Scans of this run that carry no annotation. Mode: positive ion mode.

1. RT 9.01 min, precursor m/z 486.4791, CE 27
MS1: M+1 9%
200.199 (38), 201.203 (40), 229.234 (47), 256.233 (39), 257.265 (56), 258.268 (32), 284.264 (33), 312.295 (33), 313.299 (33), 486.475 (999)

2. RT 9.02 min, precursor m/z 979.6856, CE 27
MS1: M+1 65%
108.852 (33), 108.855 (23), 357.199 (31), 407.044 (26), 467.930 (25), 639.453 (37), 667.450 (100), 669.467 (89), 683.445 (67), 979.677 (999)

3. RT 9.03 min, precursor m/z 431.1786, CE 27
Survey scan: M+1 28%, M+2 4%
158.963 (6), 431.176 (999)

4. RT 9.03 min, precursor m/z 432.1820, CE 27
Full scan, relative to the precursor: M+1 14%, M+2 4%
432.109 (7), 432.179 (999), 432.248 (6)

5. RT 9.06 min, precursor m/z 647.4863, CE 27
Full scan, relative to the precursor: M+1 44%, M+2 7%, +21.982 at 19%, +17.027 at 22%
184.072 (87), 313.272 (12), 335.217 (116), 391.243 (88), 488.443 (7), 547.393 (23), 647.481 (999)

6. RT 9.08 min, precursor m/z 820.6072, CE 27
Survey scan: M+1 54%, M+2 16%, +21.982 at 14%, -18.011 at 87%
86.096 (49), 184.072 (999), 637.476 (155), 761.469 (48), 820.604 (56)

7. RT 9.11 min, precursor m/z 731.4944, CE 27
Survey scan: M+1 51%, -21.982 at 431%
108.920 (15), 130.049 (16), 173.028 (14), 184.072 (156), 409.219 (14), 451.251 (262), 560.070 (12), 590.480 (36), 673.491 (18), 731.487 (999)

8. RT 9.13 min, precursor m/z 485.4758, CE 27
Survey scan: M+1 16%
200.200 (68), 228.231 (53), 229.234 (46), 255.230 (49), 256.234 (52), 256.262 (58), 257.265 (68), 284.265 (53), 312.296 (67), 485.472 (999)

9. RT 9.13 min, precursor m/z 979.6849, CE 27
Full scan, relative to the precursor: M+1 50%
108.852 (31), 269.108 (19), 277.215 (19), 407.416 (29), 536.585 (20), 639.454 (67), 667.450 (69), 669.466 (108), 683.447 (88), 979.677 (999)

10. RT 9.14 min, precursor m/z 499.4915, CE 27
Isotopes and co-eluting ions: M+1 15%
158.963 (45), 226.950 (35), 242.246 (52), 243.250 (46), 256.262 (66), 257.265 (72), 269.246 (55), 270.249 (59), 284.264 (43), 499.488 (999)

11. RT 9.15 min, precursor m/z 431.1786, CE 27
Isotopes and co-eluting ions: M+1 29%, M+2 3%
90.976 (10), 158.963 (15), 226.950 (9), 431.176 (999)

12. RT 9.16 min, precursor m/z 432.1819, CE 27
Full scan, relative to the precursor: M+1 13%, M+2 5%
90.976 (5), 133.085 (5), 414.378 (7), 432.179 (999)

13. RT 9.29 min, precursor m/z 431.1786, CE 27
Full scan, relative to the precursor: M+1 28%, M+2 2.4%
90.976 (25), 158.963 (33), 167.069 (7), 226.950 (17), 431.176 (999)

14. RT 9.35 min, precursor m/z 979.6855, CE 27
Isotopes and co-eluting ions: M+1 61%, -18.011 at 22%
108.851 (28), 409.095 (37), 499.720 (28), 639.451 (46), 667.450 (72), 669.462 (91), 683.444 (65), 787.162 (29), 837.425 (28), 979.675 (999)

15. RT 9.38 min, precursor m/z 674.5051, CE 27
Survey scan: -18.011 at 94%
184.072 (306), 185.076 (36), 335.217 (76), 336.220 (58), 337.233 (14), 391.242 (27), 392.246 (26), 534.381 (17), 574.409 (18), 674.500 (999)

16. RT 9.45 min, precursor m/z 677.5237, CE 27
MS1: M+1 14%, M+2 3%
184.072 (32), 185.075 (10), 186.076 (11), 337.232 (43), 338.236 (54), 339.238 (35), 393.258 (13), 394.260 (25), 395.264 (21), 677.519 (999)

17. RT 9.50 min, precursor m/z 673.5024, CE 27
86.096 (20), 184.072 (999), 335.217 (38), 673.497 (281)

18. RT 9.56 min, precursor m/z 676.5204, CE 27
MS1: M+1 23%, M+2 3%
184.072 (58), 185.076 (16), 186.076 (13), 337.233 (46), 338.236 (43), 378.266 (9), 393.258 (19), 394.262 (24), 613.477 (12), 676.516 (999)

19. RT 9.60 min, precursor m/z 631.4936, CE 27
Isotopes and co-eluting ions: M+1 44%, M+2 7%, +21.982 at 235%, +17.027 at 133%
135.116 (176), 179.142 (545), 206.189 (172), 277.214 (999), 337.271 (775), 349.232 (146), 351.250 (249), 472.448 (142), 613.478 (718), 631.485 (556)

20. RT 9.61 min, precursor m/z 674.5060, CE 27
184.072 (999), 185.076 (152), 335.217 (23), 336.220 (21), 674.500 (348)

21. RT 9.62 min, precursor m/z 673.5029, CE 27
86.096 (21), 184.072 (999), 335.217 (39), 673.496 (305)

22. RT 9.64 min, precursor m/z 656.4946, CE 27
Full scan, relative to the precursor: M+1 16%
184.072 (9), 301.212 (10), 317.207 (9), 318.209 (12), 319.223 (31), 320.226 (22), 338.274 (10), 375.249 (15), 376.252 (24), 656.489 (999)

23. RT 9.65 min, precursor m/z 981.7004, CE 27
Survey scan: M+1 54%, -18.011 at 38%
109.076 (34), 176.037 (18), 335.217 (31), 416.832 (19), 669.466 (97), 671.479 (19), 685.457 (30), 701.451 (25), 882.410 (20), 981.692 (999)

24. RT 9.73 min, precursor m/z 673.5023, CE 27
86.096 (20), 184.072 (999), 335.217 (36), 673.496 (323)

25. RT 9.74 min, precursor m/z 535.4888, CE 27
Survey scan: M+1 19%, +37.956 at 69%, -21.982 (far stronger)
97.101 (7), 228.231 (7), 244.768 (6), 256.262 (267), 257.265 (260), 281.999 (6), 284.293 (14), 285.297 (15), 313.972 (7), 535.485 (999)

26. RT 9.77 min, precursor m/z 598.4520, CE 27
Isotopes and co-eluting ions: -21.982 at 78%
95.085 (53), 261.219 (43), 279.230 (55), 285.240 (383), 317.206 (683), 318.210 (659), 319.221 (45), 353.266 (83), 563.463 (133), 598.448 (999)

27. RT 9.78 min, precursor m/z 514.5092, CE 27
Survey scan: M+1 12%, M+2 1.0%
228.231 (9), 229.234 (12), 256.262 (71), 257.265 (112), 258.268 (57), 283.261 (40), 284.265 (90), 285.268 (63), 312.296 (10), 514.507 (999)

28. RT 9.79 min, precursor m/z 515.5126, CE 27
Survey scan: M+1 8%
229.234 (12), 256.262 (43), 257.265 (92), 258.268 (81), 259.271 (26), 283.261 (19), 284.264 (60), 285.268 (75), 286.270 (37), 515.510 (999)

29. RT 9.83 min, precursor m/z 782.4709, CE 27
86.096 (28), 184.072 (999), 185.075 (229), 186.076 (83), 782.468 (32)

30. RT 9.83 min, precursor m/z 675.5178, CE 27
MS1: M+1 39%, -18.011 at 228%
86.096 (22), 184.072 (999), 675.512 (222)

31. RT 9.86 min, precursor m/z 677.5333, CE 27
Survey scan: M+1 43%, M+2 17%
86.096 (20), 184.072 (999), 185.076 (296), 186.076 (124), 339.248 (45), 677.527 (335)

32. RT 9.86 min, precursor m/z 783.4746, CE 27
86.096 (30), 184.072 (999), 185.076 (325), 186.076 (228), 187.080 (28)

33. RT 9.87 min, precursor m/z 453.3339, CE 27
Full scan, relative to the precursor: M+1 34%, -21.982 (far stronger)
187.035 (999), 453.331 (235)

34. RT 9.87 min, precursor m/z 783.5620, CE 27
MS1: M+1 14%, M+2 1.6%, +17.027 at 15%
86.096 (35), 184.072 (999), 185.076 (332), 186.076 (222), 187.080 (28), 783.558 (25)

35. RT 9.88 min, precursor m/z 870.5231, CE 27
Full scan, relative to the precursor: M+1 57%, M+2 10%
86.096 (112), 146.981 (301), 184.072 (21), 597.484 (132), 619.465 (999), 743.457 (484), 802.530 (499)

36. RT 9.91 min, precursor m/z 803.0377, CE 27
86.096 (147), 146.981 (563), 184.072 (123), 463.219 (27), 597.484 (183), 598.487 (40), 619.466 (999), 620.469 (231), 743.457 (260), 744.461 (72)

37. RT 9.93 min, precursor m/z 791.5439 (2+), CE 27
86.096 (62), 146.981 (101), 184.072 (999), 597.484 (40), 619.465 (328), 620.468 (52), 743.457 (192), 780.548 (109), 802.530 (228), 803.534 (42)

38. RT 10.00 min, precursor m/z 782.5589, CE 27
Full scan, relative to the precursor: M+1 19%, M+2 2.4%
86.096 (30), 124.999 (20), 184.072 (999), 185.075 (230), 186.076 (88)

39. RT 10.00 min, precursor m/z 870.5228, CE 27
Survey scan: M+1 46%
86.096 (95), 146.981 (304), 463.218 (20), 597.483 (148), 619.465 (999), 743.457 (499), 802.530 (492)

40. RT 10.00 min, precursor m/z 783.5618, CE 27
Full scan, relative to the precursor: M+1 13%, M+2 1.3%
86.096 (34), 124.999 (21), 184.072 (999), 185.076 (328), 186.076 (223), 187.080 (28), 783.560 (22)

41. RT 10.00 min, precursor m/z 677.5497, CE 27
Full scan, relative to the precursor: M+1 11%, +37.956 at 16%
86.096 (25), 184.072 (999), 185.076 (292), 186.076 (134), 518.480 (21)

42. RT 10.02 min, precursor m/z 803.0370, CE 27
86.096 (159), 146.981 (533), 184.072 (310), 463.218 (26), 597.484 (180), 598.487 (38), 619.465 (999), 620.469 (224), 743.457 (260), 744.461 (69)

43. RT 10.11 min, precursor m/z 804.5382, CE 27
86.096 (56), 146.981 (119), 184.072 (999), 185.075 (35), 599.490 (37), 620.468 (56), 621.472 (205), 745.464 (62), 804.534 (49)

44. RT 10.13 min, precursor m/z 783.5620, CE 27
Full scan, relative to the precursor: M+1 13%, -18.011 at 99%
86.096 (39), 124.999 (22), 184.072 (999), 185.076 (316), 186.076 (207), 187.080 (25), 783.562 (22)

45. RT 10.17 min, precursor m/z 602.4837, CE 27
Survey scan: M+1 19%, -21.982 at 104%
95.085 (7), 137.058 (5), 148.844 (6), 319.222 (38), 320.225 (43), 549.483 (6), 602.479 (999)

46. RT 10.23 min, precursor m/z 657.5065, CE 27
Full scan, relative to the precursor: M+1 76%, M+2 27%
301.212 (10), 318.210 (6), 319.222 (50), 320.225 (24), 321.236 (17), 339.288 (9), 375.248 (32), 376.251 (10), 377.260 (8), 657.498 (999)

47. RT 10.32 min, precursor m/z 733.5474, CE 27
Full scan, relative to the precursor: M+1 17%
86.096 (33), 184.072 (999), 185.076 (353), 186.076 (262), 187.080 (37), 733.549 (35)

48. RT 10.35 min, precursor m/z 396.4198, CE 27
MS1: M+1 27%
228.231 (14), 396.417 (999)

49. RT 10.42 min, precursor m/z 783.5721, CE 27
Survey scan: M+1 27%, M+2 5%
86.096 (28), 184.072 (999), 185.075 (129)

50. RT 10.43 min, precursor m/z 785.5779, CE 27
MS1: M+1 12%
86.096 (35), 124.999 (21), 184.072 (999), 185.075 (359), 186.076 (252), 187.080 (29), 785.574 (25)

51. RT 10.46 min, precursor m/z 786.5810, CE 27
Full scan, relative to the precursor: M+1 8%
86.096 (43), 124.999 (21), 184.072 (999), 185.076 (404), 186.076 (402), 187.080 (93), 601.515 (80), 786.577 (30)

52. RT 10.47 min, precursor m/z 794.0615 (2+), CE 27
86.096 (62), 146.981 (105), 184.072 (999), 621.481 (278), 622.485 (94), 745.473 (168), 746.476 (64), 782.564 (104), 804.546 (216), 805.549 (92)

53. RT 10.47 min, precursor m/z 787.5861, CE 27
86.096 (46), 124.999 (21), 184.072 (999), 185.076 (455), 186.076 (518), 187.080 (181), 188.081 (46), 601.514 (90), 602.518 (262), 787.578 (37)

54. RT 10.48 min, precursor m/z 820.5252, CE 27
86.096 (362), 148.835 (89), 148.846 (87), 162.955 (999), 184.072 (98), 227.126 (95), 599.498 (72), 637.454 (105), 761.445 (710), 820.523 (256)

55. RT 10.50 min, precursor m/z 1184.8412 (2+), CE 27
86.096 (72), 146.981 (97), 184.072 (999), 621.481 (302), 622.484 (88), 745.472 (218), 746.476 (68), 782.564 (204), 804.546 (336), 805.549 (123)

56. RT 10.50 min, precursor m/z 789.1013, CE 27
86.096 (68), 184.072 (999), 185.076 (287), 186.076 (353), 187.079 (106), 188.081 (72), 575.501 (80), 599.502 (54), 602.518 (107), 603.521 (154)

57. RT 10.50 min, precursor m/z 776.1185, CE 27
86.059 (97), 184.072 (999), 239.211 (64), 399.150 (58), 407.099 (63), 546.814 (59), 575.500 (157), 576.503 (79), 590.517 (105), 601.515 (234)

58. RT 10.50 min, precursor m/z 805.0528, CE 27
86.096 (149), 146.981 (580), 184.072 (28), 465.234 (48), 599.499 (206), 600.502 (40), 621.481 (999), 622.484 (201), 745.473 (276), 746.476 (67)

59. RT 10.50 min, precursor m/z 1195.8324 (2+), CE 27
86.096 (125), 146.981 (227), 148.844 (47), 599.499 (96), 621.481 (790), 622.485 (209), 745.472 (535), 746.476 (149), 804.546 (999), 805.550 (304)

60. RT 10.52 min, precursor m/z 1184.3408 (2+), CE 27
86.096 (56), 146.981 (89), 184.072 (999), 599.501 (46), 621.481 (326), 745.473 (254), 746.475 (45), 782.564 (253), 804.546 (436), 805.549 (67)

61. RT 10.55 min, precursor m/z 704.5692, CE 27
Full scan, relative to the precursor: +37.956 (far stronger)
86.096 (37), 184.072 (999), 185.075 (336), 186.076 (239), 187.080 (29), 562.485 (22), 563.490 (182), 575.499 (216)

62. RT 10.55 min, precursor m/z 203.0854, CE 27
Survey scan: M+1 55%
84.204 (114), 101.515 (101), 135.758 (112), 142.223 (103), 151.470 (101), 151.745 (105), 155.858 (106), 173.501 (999), 175.342 (115), 189.239 (104)

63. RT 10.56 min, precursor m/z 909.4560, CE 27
184.072 (999), 277.297 (299), 343.394 (274), 557.686 (278), 577.049 (264), 621.135 (299), 660.007 (284), 712.023 (266), 837.234 (302)

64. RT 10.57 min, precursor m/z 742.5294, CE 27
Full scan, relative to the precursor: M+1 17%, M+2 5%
81.069 (39), 95.085 (44), 109.101 (26), 121.100 (22), 184.072 (94), 263.235 (23), 264.239 (27), 599.499 (86), 600.503 (121), 601.506 (999)

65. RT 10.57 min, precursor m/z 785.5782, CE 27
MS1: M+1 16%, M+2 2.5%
86.096 (34), 124.999 (20), 184.072 (999), 185.076 (338), 186.076 (236), 187.080 (27), 785.574 (25)

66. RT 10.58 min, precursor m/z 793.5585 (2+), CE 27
86.096 (54), 146.981 (97), 184.072 (999), 599.499 (45), 621.481 (317), 622.484 (43), 745.473 (198), 782.564 (117), 804.546 (258), 805.549 (51)

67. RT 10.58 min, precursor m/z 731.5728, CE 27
86.096 (27), 184.072 (999), 185.075 (63), 602.518 (28)

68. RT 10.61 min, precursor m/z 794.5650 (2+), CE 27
146.981 (116), 184.072 (999), 185.075 (79), 621.481 (184), 622.484 (179), 745.472 (104), 746.476 (116), 783.567 (64), 804.546 (122), 805.549 (156)

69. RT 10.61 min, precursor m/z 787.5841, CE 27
86.096 (50), 124.999 (25), 184.072 (999), 185.076 (470), 186.076 (564), 187.080 (159), 188.081 (52), 601.515 (44), 602.518 (200), 787.577 (26)

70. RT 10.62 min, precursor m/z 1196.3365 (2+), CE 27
86.096 (165), 146.981 (356), 599.499 (120), 621.481 (908), 622.484 (526), 745.473 (647), 746.476 (424), 804.546 (999), 805.549 (677), 806.551 (129)

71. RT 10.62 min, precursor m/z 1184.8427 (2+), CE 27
146.981 (95), 184.072 (999), 621.481 (297), 622.485 (81), 745.473 (228), 746.476 (72), 782.564 (214), 783.567 (67), 804.546 (368), 805.549 (115)

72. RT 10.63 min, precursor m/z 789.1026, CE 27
86.096 (47), 184.072 (999), 185.076 (193), 186.076 (256), 187.080 (77), 406.723 (34), 406.752 (41), 575.501 (54), 599.499 (70), 603.523 (126)

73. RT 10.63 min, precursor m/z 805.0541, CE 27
86.096 (146), 146.981 (578), 465.234 (46), 599.499 (201), 600.503 (41), 621.481 (999), 622.484 (211), 745.473 (280), 746.476 (67)

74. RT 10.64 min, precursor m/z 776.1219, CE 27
86.059 (92), 146.905 (62), 146.981 (74), 184.072 (999), 185.075 (79), 250.094 (75), 284.144 (61), 406.887 (98), 601.514 (159), 731.057 (66)

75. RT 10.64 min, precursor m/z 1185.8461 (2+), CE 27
146.981 (104), 184.072 (999), 621.481 (210), 622.484 (158), 745.472 (144), 746.477 (127), 782.564 (101), 783.567 (114), 804.546 (227), 805.549 (220)

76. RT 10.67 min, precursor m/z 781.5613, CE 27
86.096 (32), 184.072 (999), 185.075 (51)

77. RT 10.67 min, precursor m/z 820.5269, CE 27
86.096 (250), 162.955 (999), 184.072 (51), 599.498 (115), 603.524 (61), 604.536 (32), 637.456 (118), 761.447 (737), 761.525 (48), 820.519 (188)

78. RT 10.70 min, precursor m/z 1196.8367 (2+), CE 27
146.981 (487), 564.227 (327), 621.481 (917), 622.484 (839), 730.289 (284), 745.473 (606), 746.476 (650), 804.546 (812), 805.549 (999), 806.552 (407)

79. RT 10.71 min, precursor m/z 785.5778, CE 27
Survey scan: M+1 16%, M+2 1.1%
86.096 (34), 124.999 (21), 184.072 (999), 185.075 (347), 186.076 (252), 187.080 (29), 785.574 (25)

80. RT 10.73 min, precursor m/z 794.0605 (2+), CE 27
86.096 (57), 146.981 (98), 184.072 (999), 621.481 (263), 622.484 (93), 745.473 (161), 746.476 (60), 782.564 (98), 804.546 (208), 805.549 (84)

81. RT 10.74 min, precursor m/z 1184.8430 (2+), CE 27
146.981 (83), 184.072 (999), 621.481 (283), 622.485 (70), 745.473 (212), 746.477 (65), 782.565 (188), 783.569 (69), 804.546 (372), 805.550 (124)

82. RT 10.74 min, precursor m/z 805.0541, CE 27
86.096 (141), 146.981 (573), 465.234 (45), 599.499 (195), 600.503 (40), 621.481 (999), 622.484 (221), 745.473 (274), 746.476 (68)

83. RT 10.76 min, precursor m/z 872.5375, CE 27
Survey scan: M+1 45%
86.096 (107), 146.981 (325), 184.072 (45), 465.234 (45), 599.499 (154), 601.515 (21), 621.481 (999), 745.472 (514), 804.545 (605)

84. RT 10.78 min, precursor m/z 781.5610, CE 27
86.096 (30), 184.072 (999), 185.075 (56)

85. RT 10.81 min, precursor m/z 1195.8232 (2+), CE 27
146.981 (248), 563.223 (266), 621.481 (844), 622.484 (225), 729.286 (200), 730.289 (238), 745.473 (623), 746.476 (207), 804.546 (999), 805.549 (329)

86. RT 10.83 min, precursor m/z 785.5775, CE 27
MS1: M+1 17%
86.096 (37), 184.072 (999), 185.076 (340), 186.076 (242), 187.080 (28), 785.573 (27)

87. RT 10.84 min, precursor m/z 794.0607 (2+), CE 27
146.981 (128), 184.072 (999), 604.534 (251), 610.485 (81), 621.481 (245), 622.485 (94), 745.473 (153), 782.564 (97), 804.546 (188), 805.549 (81)

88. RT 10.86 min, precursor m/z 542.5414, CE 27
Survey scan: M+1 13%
256.262 (57), 257.265 (88), 258.268 (39), 284.264 (26), 285.296 (33), 286.299 (19), 311.292 (28), 312.296 (67), 313.299 (50), 542.538 (999)

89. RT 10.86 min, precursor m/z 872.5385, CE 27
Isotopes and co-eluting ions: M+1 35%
86.096 (114), 146.981 (345), 184.072 (75), 575.500 (36), 599.499 (180), 621.481 (999), 745.472 (516), 804.546 (545)

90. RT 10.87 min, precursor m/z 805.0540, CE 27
86.096 (158), 146.981 (569), 184.072 (38), 465.234 (48), 599.500 (212), 600.503 (41), 621.481 (999), 622.485 (210), 745.473 (282), 746.477 (70)

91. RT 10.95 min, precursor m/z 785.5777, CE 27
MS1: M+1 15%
86.096 (33), 184.072 (999), 185.076 (333), 186.076 (231), 187.080 (28), 785.574 (24)

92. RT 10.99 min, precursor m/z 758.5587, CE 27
86.096 (25), 184.072 (999), 185.075 (32), 758.563 (21)

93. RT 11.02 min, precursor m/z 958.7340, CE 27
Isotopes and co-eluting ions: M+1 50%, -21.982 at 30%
95.085 (26), 99.080 (30), 109.100 (26), 148.847 (32), 149.132 (21), 275.198 (85), 293.209 (999), 631.489 (248), 659.447 (133), 923.690 (91)

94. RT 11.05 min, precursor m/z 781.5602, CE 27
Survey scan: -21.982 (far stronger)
86.096 (181), 146.981 (739), 184.072 (828), 185.075 (46), 576.503 (268), 597.481 (199), 598.484 (999), 721.473 (51), 722.476 (377), 781.550 (280)

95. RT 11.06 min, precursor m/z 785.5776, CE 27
86.096 (28), 184.072 (999), 185.075 (136)

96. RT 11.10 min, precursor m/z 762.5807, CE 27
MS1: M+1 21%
86.096 (40), 184.072 (999), 185.076 (448), 186.076 (456), 187.080 (110), 762.575 (42)

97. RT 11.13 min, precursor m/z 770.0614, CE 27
86.096 (44), 146.981 (75), 184.072 (999), 185.075 (24), 575.500 (27), 597.481 (78), 598.485 (26), 628.534 (162), 721.473 (33)

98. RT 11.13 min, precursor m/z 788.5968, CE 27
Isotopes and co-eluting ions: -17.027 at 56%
86.096 (40), 124.999 (23), 184.072 (999), 185.076 (427), 186.076 (400), 187.080 (99), 603.530 (238), 788.590 (33)

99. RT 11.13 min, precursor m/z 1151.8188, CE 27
86.096 (192), 135.827 (91), 146.981 (243), 184.072 (999), 249.744 (89), 575.498 (121), 597.481 (387), 623.497 (175), 721.473 (257), 780.545 (204)

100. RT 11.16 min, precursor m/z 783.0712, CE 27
86.096 (33), 184.072 (999), 185.075 (22)

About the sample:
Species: Helicoverpa armigera
Instrument: Thermo Fusion Tribrid Orbitrap
Material: whole larvae
Method: positive mode
Time: early response (0.5-6 h)
Medium: artificial diet
Treatment: artificial diet (control)
This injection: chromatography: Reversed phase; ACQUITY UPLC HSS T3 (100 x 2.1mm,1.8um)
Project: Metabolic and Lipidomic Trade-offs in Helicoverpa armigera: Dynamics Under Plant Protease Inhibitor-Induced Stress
